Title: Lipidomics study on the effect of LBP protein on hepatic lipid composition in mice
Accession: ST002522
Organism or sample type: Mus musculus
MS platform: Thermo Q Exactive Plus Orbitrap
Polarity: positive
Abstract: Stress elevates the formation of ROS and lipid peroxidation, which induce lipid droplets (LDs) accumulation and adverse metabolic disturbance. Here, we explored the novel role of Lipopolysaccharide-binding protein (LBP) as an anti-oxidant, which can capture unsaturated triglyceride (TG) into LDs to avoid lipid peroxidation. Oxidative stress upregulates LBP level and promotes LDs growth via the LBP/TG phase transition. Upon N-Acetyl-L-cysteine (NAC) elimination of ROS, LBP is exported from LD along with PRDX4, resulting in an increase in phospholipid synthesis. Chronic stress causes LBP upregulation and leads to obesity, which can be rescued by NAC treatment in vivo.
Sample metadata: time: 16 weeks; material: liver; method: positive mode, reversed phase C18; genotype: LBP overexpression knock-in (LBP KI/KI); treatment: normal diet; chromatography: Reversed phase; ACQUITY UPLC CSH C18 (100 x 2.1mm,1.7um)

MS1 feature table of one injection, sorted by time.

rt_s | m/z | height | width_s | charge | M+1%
515 | 823.6080 | 1.4e5 | 7 | - | -
515 | 272.1504 | 1.0e5 | 123 | - | -
517 | 846.5294 | 1.5e6 | 15 | 1 | 49
517 | 863.5171 | 2.7e5 | 7 | - | -
517 | 915.5220 | 1.8e5 | 5 | - | -
517 | 840.5070 | 1.7e5 | 5 | - | -
517 | 837.5014 | 1.1e5 | 5 | - | -
518 | 834.5271 | 5.1e5 | 4 | 1 | 54
518 | 267.2329 | 1.7e5 | 76 | - | -
520 | 865.6203 | 5.9e5 | 12 | - | -
520 | 965.5447 | 5.7e5 | 9 | - | -
521 | 825.5443 | 1.3e6 | 7 | 2 | 154
521 | 850.6095 | 9.5e5 | 8 | - | -
521 | 860.0405 | 7.6e5 | 7 | - | -
521 | 286.2388 | 6.1e5 | 114 | - | -
521 | 207.3864 | 3.8e5 | 9 | - | -
522 | 1623.6221 | 2.0e6 | 5 | 2 | 144
522 | 1637.1298 | 1.9e6 | 6 | 1 | 72
522 | 1220.8482 | 1.7e6 | 5 | 1 | 50
522 | 1270.3077 | 1.3e6 | 5 | 2 | 126
522 | 1640.6011 | 1.3e6 | 5 | - | -
522 | 890.5256 | 1.1e6 | 9 | 1 | 85
522 | 1236.8170 | 1.1e6 | 5 | - | -
522 | 1228.8281 | 1.0e6 | 5 | - | -
522 | 207.1356 | 8.1e5 | 8 | - | -
522 | 207.1407 | 5.1e5 | 11 | - | -
522 | 211.1339 | 3.7e5 | 14 | - | -
523 | 301.5428 | 2.1e6 | 5 | - | -
523 | 874.7893 | 1.8e6 | 11 | - | -
523 | 806.1598 | 1.6e6 | 9 | - | -
523 | 906.4993 | 6.7e5 | 11 | - | -
523 | 256.2643 | 4.6e5 | 20 | - | -
523 | 217.1080 | 3.9e5 | 42 | - | -
523 | 213.1130 | 3.9e5 | 17 | - | -
525 | 911.5687 | 1.5e6 | 6 | 1 | 56
525 | 878.5795 | 5.4e5 | 11 | - | -
526 | 841.5609 | 1.1e6 | 4 | 2 | 89
526 | 422.7631 | 7.8e5 | 11 | - | -
527 | 274.2750 | 3.5e5 | 13 | - | -
529 | 922.5579 | 2.1e6 | 6 | 1 | 64
529 | 208.1500 | 1.4e6 | 6 | 2 | 20
529 | 208.3945 | 1.3e6 | 8 | - | -
529 | 1664.1688 | 1.0e6 | 5 | - | -
529 | 208.4007 | 7.1e5 | 8 | - | -
529 | 876.6261 | 6.0e5 | 5 | - | -
529 | 891.6391 | 5.1e5 | 5 | - | -
529 | 311.2591 | 3.9e5 | 14 | - | -
529 | 313.2382 | 3.7e5 | 13 | - | -
529 | 245.1393 | 3.7e5 | 12 | - | -
529 | 300.1455 | 3.7e5 | 12 | - | -
529 | 502.4119 | 2.3e5 | 13 | - | -
529 | 373.2965 | 1.7e5 | 11 | - | -
529 | 255.1599 | 1.6e5 | 12 | - | -
530 | 772.5785 | 1.0e6 | 15 | - | -
530 | 810.5294 | 3.5e5 | 8 | - | -
530 | 263.2379 | 3.4e5 | 13 | - | -
530 | 798.5300 | 3.3e5 | 5 | - | -
530 | 488.3968 | 3.3e5 | 11 | - | -
530 | 257.1756 | 2.6e5 | 11 | - | -
530 | 280.2361 | 2.4e5 | 12 | - | -
530 | 504.3915 | 2.4e5 | 11 | - | -
530 | 215.1286 | 2.2e5 | 12 | - | -
530 | 337.2749 | 1.7e5 | 11 | - | -
530 | 307.1916 | 1.7e5 | 11 | - | -
530 | 419.3177 | 1.6e5 | 9 | - | -
531 | 794.5721 | 1.7e6 | 9 | 1 | 64
531 | 904.5937 | 1.6e6 | 8 | 1 | 42
531 | 792.5942 | 1.2e6 | 5 | 1 | 55
531 | 816.5492 | 5.5e5 | 8 | - | -
531 | 776.5835 | 5.2e5 | 6 | - | -
531 | 887.5685 | 4.2e5 | 6 | - | -
531 | 249.1858 | 2.5e5 | 11 | - | -
531 | 358.3693 | 1.8e5 | 11 | - | -
531 | 243.1236 | 1.5e5 | 11 | - | -
531 | 328.2581 | 1.4e5 | 9 | - | -
532 | 852.8042 | 1.0e6 | 5 | 1 | 37
532 | 824.7745 | 8.8e5 | 6 | - | -
532 | 209.1395 | 5.0e5 | 6 | - | -
532 | 209.3841 | 3.9e5 | 5 | - | -
532 | 890.4672 | 3.9e5 | 5 | - | -
532 | 271.2277 | 3.6e5 | 12 | - | -
532 | 220.9354 | 1.7e5 | 6 | - | -
532 | 516.4278 | 1.7e5 | 11 | - | -
534 | 880.5114 | 2.0e6 | 7 | 1 | 61
534 | 714.5102 | 1.7e6 | 7 | 1 | 45
534 | 1672.0863 | 1.1e6 | 5 | 1 | 110
534 | 209.1333 | 7.3e5 | 6 | 1 | 19
534 | 874.4953 | 6.9e5 | 8 | 1 | 73
534 | 862.5641 | 6.7e5 | 7 | 1 | 60
534 | 862.6272 | 5.7e5 | 5 | - | -
534 | 704.5254 | 5.4e5 | 4 | - | -
534 | 612.1855 | 3.4e5 | 13 | - | -
534 | 903.4982 | 3.3e5 | 6 | - | -
534 | 1695.0625 | 2.6e5 | 8 | - | -
534 | 600.5225 | 2.4e5 | 7 | - | -
534 | 283.1913 | 2.2e5 | 11 | - | -
535 | 814.5390 | 9.2e5 | 7 | 1 | 52
535 | 288.9230 | 3.2e5 | 9 | - | -
535 | 365.1067 | 3.1e5 | 11 | - | -
535 | 253.2171 | 2.2e5 | 12 | - | -
535 | 354.3378 | 1.7e5 | 11 | - | -
536 | 766.5757 | 3.5e5 | 8 | - | -
538 | 872.5424 | 7.3e5 | 4 | - | -
538 | 880.5861 | 6.9e5 | 5 | - | -
538 | 390.3227 | 1.7e5 | 12 | - | -
539 | 779.5466 | 8.2e5 | 5 | - | -
540 | 796.5874 | 1.3e6 | 9 | - | -
542 | 301.5501 | 2.0e6 | 7 | - | -
542 | 988.6885 | 1.6e6 | 4 | - | -
542 | 865.6476 | 1.5e6 | 6 | 1 | 41
542 | 645.5474 | 1.1e6 | 5 | - | -
542 | 794.0639 | 1.1e6 | 9 | - | -
543 | 826.6102 | 1.2e6 | 10 | - | -
543 | 226.1452 | 1.1e6 | 6 | - | -
543 | 818.5707 | 8.7e5 | 11 | - | -
543 | 852.6272 | 8.2e5 | 13 | - | -
543 | 841.6214 | 7.4e5 | 8 | - | -
543 | 279.0943 | 6.9e5 | 19 | - | -
544 | 930.6094 | 1.3e6 | 10 | - | -
544 | 296.2312 | 5.4e5 | 13 | - | -
547 | 202.1497 | 2.0e6 | 6 | - | -
547 | 1616.1714 | 1.8e6 | 5 | 1 | 113
547 | 202.3944 | 1.5e6 | 8 | - | -
547 | 202.4004 | 9.8e5 | 8 | - | -
548 | 1599.1258 | 2.0e6 | 5 | - | -
548 | 1581.0824 | 9.6e5 | 5 | - | -
548 | 754.5402 | 7.1e5 | 5 | - | -
548 | 684.2064 | 4.5e5 | 5 | - | -
549 | 771.5177 | 1.1e6 | 5 | - | -
550 | 297.2436 | 9.7e5 | 7 | - | -
552 | 1548.1061 | 1.7e6 | 7 | 1 | 91
552 | 834.5297 | 1.6e6 | 11 | - | -
552 | 802.6086 | 1.1e6 | 10 | - | -
552 | 849.5482 | 1.1e6 | 11 | - | -
553 | 301.5500 | 1.9e6 | 6 | - | -
553 | 379.0293 | 1.5e6 | 6 | - | -
553 | 379.2800 | 1.4e6 | 5 | - | -
553 | 777.5458 | 1.4e6 | 8 | 2 | 94
554 | 1148.3465 | 1.9e6 | 5 | 2 | 127
554 | 769.2923 | 9.6e5 | 6 | - | -
554 | 748.0732 | 9.1e5 | 5 | - | -
554 | 757.5621 | 8.8e5 | 10 | - | -
554 | 518.4072 | 7.1e5 | 17 | - | -
555 | 797.5315 | 1.6e6 | 11 | - | -
555 | 1156.8337 | 1.5e6 | 5 | - | -
555 | 267.1966 | 6.3e5 | 63 | - | -
556 | 1540.6270 | 1.3e6 | 7 | - | -
558 | 1565.1416 | 1.8e6 | 8 | - | -
558 | 793.5604 | 1.8e6 | 5 | - | -
559 | 874.5585 | 1.3e6 | 5 | 1 | 62
559 | 700.5752 | 1.0e6 | 5 | - | -
560 | 846.6047 | 1.5e6 | 5 | 1 | 40
560 | 1520.0748 | 9.8e5 | 5 | 1 | 93
560 | 251.2016 | 9.1e5 | 81 | - | -
562 | 1502.0246 | 2.1e6 | 5 | 1 | 92
562 | 1546.0879 | 2.0e6 | 5 | 1 | 98
562 | 788.5503 | 1.9e6 | 5 | - | -
562 | 599.5066 | 1.6e6 | 7 | - | -
562 | 730.5439 | 1.3e6 | 5 | 1 | 52
562 | 841.6453 | 9.6e5 | 7 | - | -
562 | 754.5412 | 3.5e5 | 9 | - | -
562 | 309.2072 | 3.4e5 | 49 | - | -
562 | 296.2314 | 3.1e5 | 48 | - | -
562 | 249.1859 | 3.1e5 | 48 | - | -
562 | 703.5794 | 2.9e5 | 7 | - | -
563 | 1194.8249 | 1.2e6 | 7 | 1 | 65
563 | 778.4813 | 9.8e5 | 5 | 1 | 46
563 | 256.2645 | 3.2e5 | 47 | - | -
564 | 1506.0571 | 1.6e6 | 5 | 1 | 88
564 | 784.4866 | 1.4e6 | 9 | - | -
564 | 804.5561 | 1.1e6 | 26 | 1 | 62
564 | 1528.0381 | 6.5e5 | 5 | 1 | 121
564 | 826.5988 | 6.4e5 | 5 | 1 | 49
564 | 314.2785 | 2.3e5 | 7 | - | -
566 | 430.3821 | 7.8e5 | 7 | - | -
566 | 429.3745 | 3.9e5 | 7 | - | -
566 | 1569.0709 | 2.2e5 | 9 | - | -
566 | 866.4642 | 2.0e5 | 8 | - | -
566 | 820.4618 | 1.6e5 | 5 | - | -
567 | 810.5051 | 1.9e6 | 8 | 1 | 55
567 | 804.4960 | 1.2e6 | 7 | 1 | 47
567 | 1554.0559 | 1.1e6 | 5 | 1 | 86
567 | 778.5409 | 8.8e5 | 7 | - | -
567 | 744.5574 | 8.7e5 | 7 | 1 | 50
567 | 625.5218 | 7.1e5 | 8 | 1 | 45
567 | 867.6635 | 5.3e5 | 5 | 1 | 46
567 | 878.4919 | 4.9e5 | 5 | - | -
567 | 245.1394 | 3.9e5 | 47 | - | -
567 | 828.5553 | 3.8e5 | 13 | - | -
567 | 850.4953 | 3.7e5 | 7 | - | -
567 | 872.4764 | 3.6e5 | 5 | - | -
567 | 853.6494 | 3.4e5 | 5 | - | -
567 | 1576.0347 | 2.4e5 | 5 | 1 | 137
567 | 888.4471 | 2.2e5 | 5 | - | -
567 | 299.2228 | 1.8e5 | 40 | - | -
567 | 257.1392 | 1.7e5 | 7 | - | -
567 | 878.8166 | 1.6e5 | 5 | - | -
568 | 717.5926 | 1.6e6 | 7 | 1 | 37
568 | 930.6099 | 8.4e5 | 7 | 1 | 56
568 | 850.5616 | 6.2e5 | 10 | 1 | 50
